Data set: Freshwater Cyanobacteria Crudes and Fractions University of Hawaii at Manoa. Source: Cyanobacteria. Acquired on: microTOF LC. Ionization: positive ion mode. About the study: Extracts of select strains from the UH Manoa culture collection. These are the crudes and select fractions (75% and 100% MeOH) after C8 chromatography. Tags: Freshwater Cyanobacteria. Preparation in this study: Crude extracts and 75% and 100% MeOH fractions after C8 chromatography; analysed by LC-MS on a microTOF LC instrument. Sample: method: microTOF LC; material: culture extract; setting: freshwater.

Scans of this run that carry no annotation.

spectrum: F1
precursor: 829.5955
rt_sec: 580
mz_array: [242.1525, 243.1570, 295.1488, 328.1483, 410.1847, 412.2005, 414.1928, 418.3992, 598.4165, 827.6033]
intensity_array: [100, 24, 28, 41, 36, 80, 54, 31, 32, 40]

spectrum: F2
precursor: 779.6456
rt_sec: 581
mz_array: [276.1422, 342.2229, 345.2142, 346.2231, 360.2320, 361.2351, 362.2460, 418.4012, 419.4085, 779.6467]
intensity_array: [11, 11, 25, 11, 74, 32, 26, 93, 23, 100]

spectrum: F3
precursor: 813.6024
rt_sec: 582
mz_array: [344.1998, 358.2164, 359.2197, 376.2253, 394.1920, 396.2062, 397.2091, 418.4030, 419.4110, 813.6048]
intensity_array: [38, 40, 19, 29, 41, 32, 21, 100, 35, 55]

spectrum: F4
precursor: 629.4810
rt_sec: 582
mz_array: [291.1916, 313.2898, 319.2154, 322.2510, 346.3143, 348.2268, 585.4684, 626.4913, 627.4914, 629.4797]
intensity_array: [8, 5, 3, 4, 4, 4, 4, 4, 19, 100]

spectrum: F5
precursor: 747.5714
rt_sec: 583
mz_array: [226.1564, 262.1575, 292.1690, 356.1974, 358.2155, 390.3717, 391.3706, 482.4422, 681.5288, 744.5432]
intensity_array: [48, 23, 22, 27, 100, 72, 28, 25, 35, 24]

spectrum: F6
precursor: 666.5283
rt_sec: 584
mz_array: [223.1375, 351.2342, 352.2458, 366.2454, 455.3566, 615.5677, 663.4898, 664.4828, 664.8107, 666.5304]
intensity_array: [2, 1, 1, 2, 1, 1, 4, 2, 1, 100]

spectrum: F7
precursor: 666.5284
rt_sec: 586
mz_array: [391.3616, 411.2639, 421.2651, 496.1837, 497.4767, 576.4507, 601.4785, 663.4700, 664.4681, 666.5314]
intensity_array: [3, 3, 3, 3, 3, 3, 3, 7, 7, 100]

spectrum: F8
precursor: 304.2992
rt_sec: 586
mz_array: [212.2249, 212.7581, 213.2326, 230.1041, 234.0858, 260.1200, 302.1598, 304.3037]
intensity_array: [18, 7, 6, 20, 15, 18, 13, 100]

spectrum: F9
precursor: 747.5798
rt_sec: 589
mz_array: [210.0930, 314.1834, 315.1922, 316.1717, 330.2159, 343.1927, 358.2160, 359.2179, 390.3707, 391.3758]
intensity_array: [5, 6, 8, 7, 14, 10, 100, 25, 22, 6]

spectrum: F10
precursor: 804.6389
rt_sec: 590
mz_array: [262.1566, 274.1560, 280.1707, 316.1422, 390.3710, 412.2031, 418.4044, 801.5762, 802.5829, 804.6431]
intensity_array: [18, 16, 36, 42, 13, 17, 17, 37, 41, 100]

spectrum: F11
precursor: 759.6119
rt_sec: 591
mz_array: [260.1420, 327.1955, 329.2133, 342.2218, 343.2204, 344.2358, 418.4047, 755.6021, 756.5914, 759.6180]
intensity_array: [24, 25, 56, 80, 28, 60, 100, 26, 31, 43]

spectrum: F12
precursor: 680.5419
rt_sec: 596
mz_array: [162.0678, 398.2800, 530.3039, 590.4678, 662.5302, 663.5179, 677.5056, 678.5109, 678.6404, 680.5442]
intensity_array: [1, 1, 1, 1, 3, 1, 3, 2, 1, 100]

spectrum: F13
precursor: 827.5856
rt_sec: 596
mz_array: [264.1368, 382.1859, 392.1754, 410.1872, 411.1906, 412.1857, 418.4009, 811.5891, 825.5743, 827.5875]
intensity_array: [29, 42, 28, 100, 31, 26, 83, 36, 26, 24]

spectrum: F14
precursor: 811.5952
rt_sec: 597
mz_array: [236.1432, 262.1237, 340.2050, 358.2160, 376.1853, 394.1937, 395.1924, 396.1991, 418.4021, 419.4075]
intensity_array: [75, 23, 45, 71, 39, 100, 35, 42, 88, 22]

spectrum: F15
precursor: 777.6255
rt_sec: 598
mz_array: [326.1778, 330.1977, 342.2180, 345.2070, 356.2013, 357.2072, 360.2336, 361.2343, 418.4033, 419.4081]
intensity_array: [12, 17, 20, 19, 19, 14, 100, 35, 89, 33]

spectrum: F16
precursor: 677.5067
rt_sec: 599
mz_array: [384.2530, 402.2576, 426.2563, 435.2830, 436.2903, 590.4728, 591.4731, 659.5019, 674.4889, 677.5063]
intensity_array: [5, 11, 9, 11, 8, 15, 5, 6, 8, 100]

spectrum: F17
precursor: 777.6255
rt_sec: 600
mz_array: [326.1774, 327.1946, 342.2220, 345.2132, 346.2134, 356.1972, 360.2304, 361.2360, 418.4023, 419.4061]
intensity_array: [10, 14, 15, 33, 12, 17, 100, 22, 86, 25]

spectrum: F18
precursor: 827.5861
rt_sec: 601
mz_array: [264.1383, 374.2101, 382.1885, 392.1774, 410.1872, 411.1906, 412.1837, 418.4024, 811.5895, 827.5881]
intensity_array: [28, 19, 18, 41, 100, 21, 30, 31, 22, 17]

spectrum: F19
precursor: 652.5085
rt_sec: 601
mz_array: [232.0907, 322.3426, 323.2554, 324.2498, 370.2569, 371.2564, 584.3121, 616.4974, 634.5087, 652.5107]
intensity_array: [2, 2, 2, 6, 16, 3, 2, 2, 3, 100]

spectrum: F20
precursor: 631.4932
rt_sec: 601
mz_array: [248.2403, 284.2571, 294.2546, 300.2901, 312.2477, 319.2220, 330.2639, 348.2744, 629.5087, 631.4904]
intensity_array: [2, 3, 2, 4, 3, 3, 4, 2, 3, 100]

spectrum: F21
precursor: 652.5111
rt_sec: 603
mz_array: [268.2568, 325.2640, 352.2433, 353.2647, 370.2508, 395.2762, 473.6832, 634.4922, 650.6332, 652.5125]
intensity_array: [2, 2, 2, 2, 6, 2, 2, 5, 2, 100]

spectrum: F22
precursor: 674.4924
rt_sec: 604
mz_array: [312.2275, 344.2529, 384.2462, 402.2557, 426.2578, 444.2684, 638.4771, 656.4660, 671.5423, 674.4893]
intensity_array: [45, 24, 31, 100, 57, 28, 26, 32, 21, 51]

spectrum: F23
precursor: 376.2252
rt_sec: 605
mz_array: [221.1139, 224.1003, 236.1146, 247.1167, 249.1148, 262.1515, 291.1589, 304.1690, 305.1767, 306.1888]
intensity_array: [7, 12, 8, 7, 6, 8, 7, 100, 30, 26]

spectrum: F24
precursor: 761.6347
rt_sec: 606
mz_array: [277.1472, 278.1544, 280.1341, 330.2167, 344.2331, 358.2167, 359.2200, 376.2264, 377.2315, 418.4037]
intensity_array: [17, 17, 12, 11, 11, 100, 11, 91, 12, 17]

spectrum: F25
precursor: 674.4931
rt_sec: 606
mz_array: [337.2354, 345.2424, 384.2486, 385.2429, 402.2612, 403.2605, 426.2568, 427.2543, 638.4666, 674.4943]
intensity_array: [29, 25, 31, 30, 60, 32, 100, 38, 30, 38]

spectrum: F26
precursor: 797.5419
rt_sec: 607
mz_array: [226.1215, 227.1299, 304.1700, 371.2127, 407.1894, 757.5022, 758.5214, 777.6266, 778.6326, 795.5943]
intensity_array: [53, 59, 53, 33, 43, 100, 50, 30, 37, 43]

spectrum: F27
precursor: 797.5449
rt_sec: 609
mz_array: [226.1222, 227.1305, 228.1375, 304.1694, 371.2137, 407.1847, 757.5068, 758.5162, 759.5121, 797.5475]
intensity_array: [46, 100, 33, 40, 35, 38, 50, 91, 39, 63]

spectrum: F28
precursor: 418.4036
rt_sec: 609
mz_array: [234.1541, 289.1827, 382.8540, 387.2068, 415.2812, 416.1650, 418.4050]
intensity_array: [19, 14, 19, 14, 24, 13, 100]

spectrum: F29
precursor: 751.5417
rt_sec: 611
mz_array: [222.0952, 236.1431, 248.1382, 274.1605, 282.1983, 290.1532, 360.2297, 361.2367, 497.3003, 751.5356]
intensity_array: [13, 19, 21, 16, 14, 20, 73, 21, 17, 100]

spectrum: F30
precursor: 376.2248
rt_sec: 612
mz_array: [210.0862, 238.1212, 251.1286, 258.0985, 263.1307, 276.1301, 304.1687, 305.1725, 306.1865, 307.1890]
intensity_array: [9, 11, 7, 6, 6, 6, 100, 8, 16, 12]

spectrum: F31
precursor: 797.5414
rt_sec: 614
mz_array: [226.1234, 227.1306, 371.2111, 407.1843, 626.4749, 757.5093, 759.5013, 777.6246, 778.6231, 797.5497]
intensity_array: [76, 100, 32, 55, 44, 45, 30, 36, 26, 41]

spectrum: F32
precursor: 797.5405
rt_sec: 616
mz_array: [226.1210, 227.1306, 228.1335, 371.2104, 407.1867, 408.1810, 626.4764, 757.5087, 758.5043, 797.5427]
intensity_array: [69, 100, 32, 26, 40, 21, 24, 34, 24, 44]

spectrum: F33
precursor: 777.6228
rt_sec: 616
mz_array: [274.1592, 327.1955, 330.1880, 342.2172, 345.2085, 356.2024, 360.2318, 361.2360, 418.4037, 419.4072]
intensity_array: [6, 6, 7, 12, 21, 10, 100, 29, 94, 34]

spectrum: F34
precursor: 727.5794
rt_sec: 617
mz_array: [254.1886, 282.1865, 283.1930, 310.1756, 342.2249, 418.4036, 685.4193, 709.5601, 724.5765, 727.5782]
intensity_array: [14, 42, 15, 14, 13, 26, 11, 13, 10, 100]

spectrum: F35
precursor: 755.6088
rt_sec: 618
mz_array: [282.1848, 283.1910, 310.1755, 342.2196, 667.5178, 668.5296, 727.5906, 752.6284, 753.5831, 755.6038]
intensity_array: [36, 35, 22, 46, 20, 26, 20, 19, 18, 100]

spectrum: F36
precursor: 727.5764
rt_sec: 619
mz_array: [240.1322, 265.1821, 282.1848, 283.1880, 310.1821, 418.4041, 709.5593, 710.5809, 725.5876, 727.5744]
intensity_array: [7, 7, 58, 18, 14, 16, 17, 8, 10, 100]

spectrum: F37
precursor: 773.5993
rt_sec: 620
mz_array: [270.1219, 286.1616, 326.1834, 345.2156, 356.1995, 360.2326, 418.4037, 419.4066, 771.5900, 773.6040]
intensity_array: [16, 19, 28, 19, 52, 100, 90, 25, 23, 20]

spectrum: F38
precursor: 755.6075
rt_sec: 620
mz_array: [226.1255, 282.1845, 312.1771, 343.2250, 418.3938, 446.4341, 668.5244, 752.6344, 753.6146, 755.6026]
intensity_array: [18, 28, 12, 12, 11, 24, 12, 27, 14, 100]

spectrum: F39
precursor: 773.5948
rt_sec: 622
mz_array: [298.1537, 311.1656, 327.1880, 330.1872, 345.2073, 356.2007, 360.2315, 361.2324, 418.4037, 771.5819]
intensity_array: [13, 19, 12, 10, 19, 51, 100, 10, 68, 16]

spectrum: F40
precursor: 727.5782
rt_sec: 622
mz_array: [264.1777, 282.1851, 283.1911, 310.1746, 418.4060, 419.4105, 685.4415, 686.4433, 709.5679, 727.5759]
intensity_array: [13, 52, 11, 12, 16, 11, 15, 12, 20, 100]

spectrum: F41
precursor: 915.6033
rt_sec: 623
mz_array: [458.5179, 497.3117, 591.2552, 659.3644, 660.3726, 661.3687, 779.9420, 873.5833, 912.2379, 915.6060]
intensity_array: [9, 11, 12, 40, 24, 10, 9, 9, 8, 100]

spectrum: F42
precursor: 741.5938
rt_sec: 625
mz_array: [174.0906, 198.0874, 292.1707, 305.1590, 418.3984, 419.4118, 477.2415, 534.3189, 691.9937, 741.5877]
intensity_array: [15, 27, 41, 20, 79, 25, 16, 15, 18, 100]

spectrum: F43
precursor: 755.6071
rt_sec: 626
mz_array: [259.1339, 282.1860, 310.1763, 418.4034, 446.4405, 474.3809, 668.5222, 752.6172, 753.5771, 755.6062]
intensity_array: [11, 20, 11, 24, 27, 12, 11, 10, 16, 100]

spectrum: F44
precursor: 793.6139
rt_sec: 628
mz_array: [260.1436, 342.2216, 348.1517, 363.1706, 376.2248, 378.1976, 418.4027, 419.4108, 777.6285, 791.6042]
intensity_array: [21, 52, 20, 44, 34, 66, 100, 34, 33, 25]

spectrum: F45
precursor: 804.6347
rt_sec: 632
mz_array: [293.1650, 305.1658, 338.1698, 358.2133, 387.2462, 418.4074, 679.5598, 680.5605, 802.6105, 804.6324]
intensity_array: [50, 32, 23, 61, 52, 69, 54, 41, 40, 100]

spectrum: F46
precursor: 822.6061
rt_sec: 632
mz_array: [289.1720, 310.1360, 392.1782, 405.2090, 406.2083, 407.2048, 410.1865, 418.4031, 419.4050, 822.6054]
intensity_array: [54, 28, 24, 100, 19, 30, 53, 80, 25, 76]

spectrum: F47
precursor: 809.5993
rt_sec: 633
mz_array: [150.1257, 224.1416, 226.1581, 288.1736, 358.2168, 392.1745, 394.1905, 395.1971, 396.1928, 418.4014]
intensity_array: [100, 20, 85, 14, 40, 16, 92, 18, 14, 43]

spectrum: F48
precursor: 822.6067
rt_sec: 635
mz_array: [289.1699, 310.1378, 369.2308, 405.2094, 406.2119, 407.2040, 410.1830, 418.4027, 419.4059, 822.6071]
intensity_array: [86, 29, 26, 100, 44, 39, 27, 97, 26, 83]

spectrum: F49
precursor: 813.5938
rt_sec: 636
mz_array: [150.1259, 226.1580, 227.1618, 394.1913, 418.4023, 419.4050, 628.4857]
intensity_array: [40, 100, 16, 5, 15, 5, 5]

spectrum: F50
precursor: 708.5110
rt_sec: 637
mz_array: [439.1913, 495.2678, 496.2618, 551.3292, 552.3333, 607.3884, 608.3950, 663.4464, 664.4589, 665.4622]
intensity_array: [22, 62, 30, 53, 31, 36, 46, 100, 37, 18]

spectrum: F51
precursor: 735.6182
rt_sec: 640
mz_array: [250.1580, 251.1575, 252.1775, 276.1719, 277.1816, 342.2280, 346.2512, 347.2539, 390.3716, 735.6216]
intensity_array: [15, 11, 11, 11, 23, 12, 100, 20, 47, 60]

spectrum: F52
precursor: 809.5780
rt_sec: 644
mz_array: [226.1582, 227.1613, 418.4021, 628.4847]
intensity_array: [100, 7, 14, 8]

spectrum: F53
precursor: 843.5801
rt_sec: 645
mz_array: [226.1217, 227.1308, 228.1341, 407.1884, 408.1804, 409.1836, 654.4967, 825.5649, 826.5741, 827.5682]
intensity_array: [99, 100, 30, 52, 32, 25, 46, 91, 39, 37]

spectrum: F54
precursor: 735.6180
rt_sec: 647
mz_array: [262.1586, 264.1728, 276.1724, 277.1807, 278.1916, 346.2517, 347.2535, 390.3732, 391.3712, 735.6175]
intensity_array: [18, 10, 14, 17, 24, 80, 27, 28, 15, 100]

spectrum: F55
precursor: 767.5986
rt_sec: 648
mz_array: [346.1329, 376.1830, 378.1917, 390.3720, 667.5159, 668.5239, 681.5292, 719.5878, 720.5882, 735.5934]
intensity_array: [47, 56, 44, 100, 43, 45, 57, 71, 39, 41]

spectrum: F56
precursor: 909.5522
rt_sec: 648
mz_array: [537.2278, 538.2267, 555.2382, 581.2086, 587.2584, 613.2468, 614.2394, 631.2537, 632.2602, 909.5560]
intensity_array: [37, 36, 46, 20, 28, 21, 15, 100, 71, 58]

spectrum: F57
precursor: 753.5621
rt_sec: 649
mz_array: [282.1793, 310.1761, 446.4290, 497.3094, 498.3108, 667.5215, 668.5089, 735.5749, 737.5914, 751.6042]
intensity_array: [34, 13, 14, 100, 23, 29, 28, 27, 20, 20]

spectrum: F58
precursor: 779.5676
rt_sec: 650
mz_array: [345.2123, 358.2210, 360.2339, 361.2297, 418.4016, 419.4081, 497.3066, 523.3281, 763.5727, 779.5645]
intensity_array: [11, 8, 41, 12, 39, 11, 17, 9, 8, 100]

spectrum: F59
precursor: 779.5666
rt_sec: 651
mz_array: [345.2079, 358.2150, 360.2317, 361.2357, 373.2279, 418.4024, 419.4059, 497.3051, 763.5768, 779.5632]
intensity_array: [22, 15, 58, 19, 17, 59, 21, 17, 19, 100]

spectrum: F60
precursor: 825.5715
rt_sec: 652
mz_array: [226.1202, 227.1311, 289.1685, 369.2293, 405.2085, 407.1991, 408.1922, 418.4028, 822.6042, 823.6046]
intensity_array: [46, 32, 78, 32, 88, 55, 26, 100, 51, 66]

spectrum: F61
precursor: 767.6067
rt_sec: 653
mz_array: [346.1325, 376.1837, 390.3701, 667.5212, 681.5389, 682.5363, 719.5867, 720.5888, 735.5858, 767.6071]
intensity_array: [40, 68, 61, 66, 100, 60, 95, 66, 57, 44]

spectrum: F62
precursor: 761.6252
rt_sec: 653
mz_array: [312.1732, 314.1901, 327.1974, 328.2065, 329.2128, 342.2182, 343.2225, 344.2354, 418.4037, 758.6168]
intensity_array: [51, 37, 37, 37, 100, 83, 39, 92, 90, 45]

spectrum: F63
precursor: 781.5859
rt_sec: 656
mz_array: [226.1236, 227.1304, 360.2318, 361.2350, 373.2274, 418.4029, 419.4074, 763.5798, 764.5768, 779.5764]
intensity_array: [38, 40, 100, 46, 84, 69, 40, 85, 42, 34]

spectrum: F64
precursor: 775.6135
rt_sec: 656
mz_array: [315.1937, 330.2093, 343.1923, 356.1989, 358.2159, 359.2188, 360.2330, 361.2350, 418.4025, 419.4053]
intensity_array: [10, 8, 9, 12, 100, 23, 45, 10, 50, 12]

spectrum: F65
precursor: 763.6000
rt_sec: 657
mz_array: [328.2087, 329.2120, 344.2364, 346.1341, 376.1826, 418.4043, 667.5168, 681.5343, 719.5839, 735.5856]
intensity_array: [43, 87, 85, 61, 100, 62, 62, 60, 67, 50]

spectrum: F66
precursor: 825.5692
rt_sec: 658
mz_array: [226.1233, 227.1321, 289.1738, 371.2119, 407.1954, 409.1836, 418.3991, 419.4060, 654.4993, 825.5666]
intensity_array: [35, 100, 24, 25, 25, 23, 34, 20, 20, 49]

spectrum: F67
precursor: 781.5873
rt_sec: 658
mz_array: [226.1231, 227.1302, 345.2158, 360.2316, 361.2386, 373.2267, 418.4025, 419.4050, 763.5782, 764.5768]
intensity_array: [43, 54, 36, 100, 50, 70, 86, 50, 81, 41]

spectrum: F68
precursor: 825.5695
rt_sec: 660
mz_array: [226.1211, 227.1291, 264.1371, 380.1761, 405.2042, 407.1935, 408.1901, 418.4051, 654.5001, 825.5699]
intensity_array: [78, 100, 27, 32, 35, 56, 31, 64, 33, 50]

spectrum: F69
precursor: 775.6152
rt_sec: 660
mz_array: [210.0912, 272.1399, 315.1932, 330.2177, 345.2100, 358.2159, 359.2188, 360.2295, 418.4048, 419.4061]
intensity_array: [7, 6, 6, 10, 6, 100, 26, 20, 31, 8]

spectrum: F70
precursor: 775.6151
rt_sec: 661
mz_array: [210.0914, 315.1935, 316.1735, 330.2155, 343.1918, 358.2162, 359.2196, 360.2313, 418.4034, 419.4067]
intensity_array: [7, 8, 7, 11, 7, 100, 31, 16, 28, 8]

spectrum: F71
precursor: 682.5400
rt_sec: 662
mz_array: [178.0916, 389.3547, 390.3723, 391.3876, 421.1212, 643.4266, 667.5168, 668.5267, 678.6447, 682.5406]
intensity_array: [9, 9, 9, 9, 8, 9, 100, 15, 9, 9]

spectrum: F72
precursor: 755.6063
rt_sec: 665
mz_array: [276.1705, 282.1827, 292.1752, 312.1653, 342.2213, 446.4289, 447.4452, 735.5844, 753.6136, 755.6085]
intensity_array: [16, 48, 13, 14, 20, 31, 16, 14, 20, 100]

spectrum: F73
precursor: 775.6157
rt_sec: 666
mz_array: [210.0901, 315.1971, 316.1731, 330.2158, 343.1936, 358.2172, 359.2194, 360.2296, 418.4032, 419.4045]
intensity_array: [6, 5, 5, 8, 4, 100, 23, 9, 23, 5]

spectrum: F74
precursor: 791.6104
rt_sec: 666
mz_array: [278.1208, 328.2061, 356.2003, 358.2153, 363.1727, 376.2241, 378.1985, 418.4036, 773.5962, 791.6107]
intensity_array: [44, 28, 48, 29, 34, 47, 31, 94, 32, 100]

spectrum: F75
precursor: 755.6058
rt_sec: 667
mz_array: [260.1435, 264.1761, 282.1844, 310.1826, 446.4330, 474.3633, 667.5141, 752.6320, 753.6158, 755.6023]
intensity_array: [15, 19, 24, 28, 45, 16, 21, 15, 17, 100]

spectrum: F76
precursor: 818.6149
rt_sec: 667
mz_array: [226.1579, 227.1617, 418.4026, 419.4077, 814.6105, 815.6038, 816.6065]
intensity_array: [100, 24, 10, 7, 7, 13, 8]

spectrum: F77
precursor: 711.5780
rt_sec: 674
mz_array: [198.0894, 212.1077, 214.1178, 238.1262, 294.1881, 340.1967, 418.3989, 419.4174, 496.2547, 711.5797]
intensity_array: [17, 10, 9, 16, 11, 9, 37, 18, 11, 100]

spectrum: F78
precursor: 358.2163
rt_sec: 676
mz_array: [184.1136, 187.0139, 243.1048, 259.1339, 260.1494, 300.1731, 328.1676, 338.3415, 355.2747, 358.2169]
intensity_array: [19, 17, 32, 26, 28, 27, 22, 17, 19, 100]

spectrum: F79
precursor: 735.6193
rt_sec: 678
mz_array: [250.1577, 252.1715, 264.1775, 276.1737, 277.1805, 278.1911, 346.2516, 347.2553, 390.3749, 735.6184]
intensity_array: [10, 13, 8, 9, 18, 19, 100, 29, 20, 100]

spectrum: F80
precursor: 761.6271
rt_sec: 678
mz_array: [312.1763, 314.1906, 327.1979, 329.2122, 330.2136, 342.2217, 344.2358, 345.2355, 418.4014, 419.4052]
intensity_array: [20, 34, 25, 56, 19, 31, 85, 23, 100, 47]

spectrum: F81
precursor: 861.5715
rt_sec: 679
mz_array: [226.1552, 276.1725, 414.2203, 446.4332, 538.3555, 793.5823, 794.5834, 795.5819, 858.6411, 859.6245]
intensity_array: [25, 15, 13, 17, 15, 100, 41, 20, 14, 14]

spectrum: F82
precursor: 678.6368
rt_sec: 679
mz_array: [278.1570, 367.3362, 380.2143, 517.5517, 530.7590, 675.4639, 675.6485, 676.4951, 676.6425, 678.6361]
intensity_array: [15, 19, 15, 15, 15, 13, 14, 14, 37, 100]

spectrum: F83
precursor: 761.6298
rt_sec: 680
mz_array: [260.1422, 312.1723, 314.1869, 329.2132, 330.2159, 342.2205, 344.2344, 345.2400, 418.4037, 419.4062]
intensity_array: [30, 16, 24, 77, 19, 50, 85, 28, 100, 34]

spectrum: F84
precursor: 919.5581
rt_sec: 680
mz_array: [503.2464, 531.2571, 559.2349, 591.2593, 592.2585, 643.2325, 660.2951, 677.2981, 678.3017, 919.5687]
intensity_array: [13, 18, 43, 100, 41, 22, 19, 33, 14, 44]

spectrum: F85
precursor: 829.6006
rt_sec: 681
mz_array: [276.1398, 330.2227, 331.2255, 418.4019, 430.4023, 431.4040, 729.5114, 730.5192, 731.5137, 744.5334]
intensity_array: [14, 83, 25, 17, 100, 26, 46, 26, 22, 22]

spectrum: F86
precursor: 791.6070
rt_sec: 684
mz_array: [260.1464, 327.2053, 328.2055, 342.2209, 348.1478, 356.1983, 363.1752, 378.1973, 418.4011, 791.6027]
intensity_array: [22, 17, 16, 28, 20, 25, 57, 56, 100, 32]

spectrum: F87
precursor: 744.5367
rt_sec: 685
mz_array: [234.0955, 290.1557, 292.1605, 358.2182, 401.3404, 446.7734, 684.5851, 729.5145, 741.6227, 742.6032]
intensity_array: [57, 90, 61, 100, 63, 61, 61, 63, 67, 80]

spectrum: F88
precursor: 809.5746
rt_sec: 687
mz_array: [326.1818, 342.1825, 356.2016, 357.2047, 362.1455, 377.1520, 392.1779, 393.1830, 394.1772, 418.4024]
intensity_array: [41, 34, 52, 24, 26, 22, 100, 39, 43, 57]

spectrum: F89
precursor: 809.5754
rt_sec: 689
mz_array: [326.1820, 341.1753, 342.1879, 356.1996, 362.1492, 377.1513, 392.1766, 393.1813, 394.1805, 418.4028]
intensity_array: [19, 20, 40, 47, 18, 27, 100, 24, 30, 43]

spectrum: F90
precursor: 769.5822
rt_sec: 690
mz_array: [330.2240, 356.2006, 357.1998, 358.2154, 380.2104, 382.2090, 390.3744, 418.4053, 681.5302, 720.5957]
intensity_array: [21, 48, 19, 100, 61, 27, 21, 30, 20, 21]

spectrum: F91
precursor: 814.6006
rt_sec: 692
mz_array: [226.1572, 326.1851, 342.1844, 356.2000, 357.2052, 393.1771, 394.1746, 395.1793, 418.4043, 419.4102]
intensity_array: [52, 39, 41, 49, 35, 60, 100, 47, 69, 50]

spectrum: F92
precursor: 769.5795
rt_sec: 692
mz_array: [312.1559, 342.1899, 356.1989, 358.2170, 380.2113, 382.2157, 390.3723, 391.3759, 418.4049, 769.5872]
intensity_array: [22, 21, 41, 100, 78, 19, 48, 28, 21, 58]

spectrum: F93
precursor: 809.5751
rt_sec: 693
mz_array: [326.1838, 342.1862, 356.2003, 357.2024, 362.1426, 377.1535, 392.1777, 393.1773, 394.1739, 418.4038]
intensity_array: [27, 25, 44, 17, 21, 28, 100, 31, 28, 44]

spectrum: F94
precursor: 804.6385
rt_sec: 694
mz_array: [237.1033, 293.1624, 305.1653, 306.1709, 356.2002, 377.1492, 387.2411, 392.1773, 418.4072, 804.6411]
intensity_array: [30, 30, 79, 31, 49, 40, 97, 100, 47, 67]

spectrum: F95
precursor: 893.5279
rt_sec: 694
mz_array: [535.2476, 539.2439, 540.2477, 581.2191, 610.2809, 614.2399, 842.7911, 882.4987, 889.5915, 892.0104]
intensity_array: [27, 100, 98, 32, 34, 29, 31, 29, 34, 40]

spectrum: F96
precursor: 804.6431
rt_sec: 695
mz_array: [237.1012, 293.1632, 305.1646, 342.1821, 356.1998, 387.2426, 388.2452, 392.1765, 418.4025, 804.6436]
intensity_array: [14, 25, 33, 17, 23, 98, 22, 100, 25, 53]

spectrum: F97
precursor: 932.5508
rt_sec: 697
mz_array: [394.1856, 437.1660, 480.3263, 807.4993, 855.5550, 856.5414, 858.5251, 891.5237, 892.5206, 893.5209]
intensity_array: [69, 63, 66, 83, 73, 65, 62, 100, 65, 92]

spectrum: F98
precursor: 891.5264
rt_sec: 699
mz_array: [415.6710, 446.4398, 549.2540, 550.2650, 551.2496, 609.2690, 611.2957, 887.5626, 888.5761, 889.5832]
intensity_array: [19, 28, 28, 39, 19, 37, 29, 100, 38, 55]

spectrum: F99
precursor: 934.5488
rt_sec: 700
mz_array: [358.2110, 437.1586, 775.6094, 805.4554, 806.4506, 855.5486, 857.5482, 891.5119, 892.5235, 893.5218]
intensity_array: [63, 73, 90, 83, 66, 86, 87, 100, 79, 78]

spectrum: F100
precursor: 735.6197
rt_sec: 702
mz_array: [250.1597, 252.1740, 276.1771, 277.1831, 278.1908, 346.2505, 347.2539, 390.3716, 667.5532, 735.6207]
intensity_array: [10, 7, 11, 14, 11, 72, 25, 19, 7, 100]
